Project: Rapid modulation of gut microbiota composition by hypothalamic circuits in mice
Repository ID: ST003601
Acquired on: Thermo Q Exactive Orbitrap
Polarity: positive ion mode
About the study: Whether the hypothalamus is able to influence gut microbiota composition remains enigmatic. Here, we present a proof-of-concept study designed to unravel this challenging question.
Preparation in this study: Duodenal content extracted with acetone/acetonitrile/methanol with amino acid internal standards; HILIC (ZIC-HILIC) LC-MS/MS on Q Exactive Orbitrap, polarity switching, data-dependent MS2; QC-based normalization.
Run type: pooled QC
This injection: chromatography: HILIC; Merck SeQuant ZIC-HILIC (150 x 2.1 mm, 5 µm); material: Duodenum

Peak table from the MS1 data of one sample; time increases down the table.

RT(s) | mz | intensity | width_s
905 | 257.9322 | 2.2e5 | 16
905 | 94.0620 | 2.0e5 | 13
905 | 83.0804 | 1.8e5 | 32
905 | 169.0607 | 1.4e5 | 90
905 | 157.0607 | 1.4e5 | 26
905 | 299.0668 | 9.4e4 | 10
905 | 423.9716 | 9.0e4 | 16
905 | 432.2799 | 5.8e4 | 135
905 | 271.0743 | 4.6e4 | 19
905 | 121.0688 | 4.5e4 | 35
905 | 308.9140 | 4.3e4 | 13
905 | 134.1061 | 3.7e4 | 26
905 | 476.3058 | 3.1e4 | 61
905 | 155.0451 | 3.1e4 | 26
905 | 308.0907 | 3.1e4 | 29
905 | 141.9833 | 2.6e4 | 71
905 | 112.0393 | 2.4e4 | 29
905 | 136.1120 | 2.0e4 | 55
908 | 384.7718 | 1.3e5 | 19
908 | 160.0968 | 9.2e4 | 90
908 | 354.8959 | 4.2e4 | 19
908 | 222.1122 | 2.5e4 | 64
911 | 142.9385 | 3.8e5 | 35
911 | 197.1033 | 3.4e5 | 19
911 | 183.9651 | 2.4e5 | 35
911 | 114.0621 | 1.9e5 | 74
911 | 294.1810 | 1.6e5 | 13
911 | 262.8875 | 1.3e5 | 23
911 | 158.9125 | 9.2e4 | 35
911 | 206.1142 | 6.9e4 | 13
911 | 113.1073 | 2.7e4 | 23
914 | 227.1137 | 8.6e4 | 16
914 | 158.1539 | 2.7e4 | 42
917 | 288.2027 | 4.8e5 | 29
917 | 164.9205 | 1.3e5 | 35
917 | 180.8944 | 3.9e4 | 58
917 | 284.8694 | 3.4e4 | 19
921 | 76.0394 | 8.5e5 | 19
921 | 188.1394 | 1.8e5 | 16
921 | 326.1819 | 9.4e4 | 13
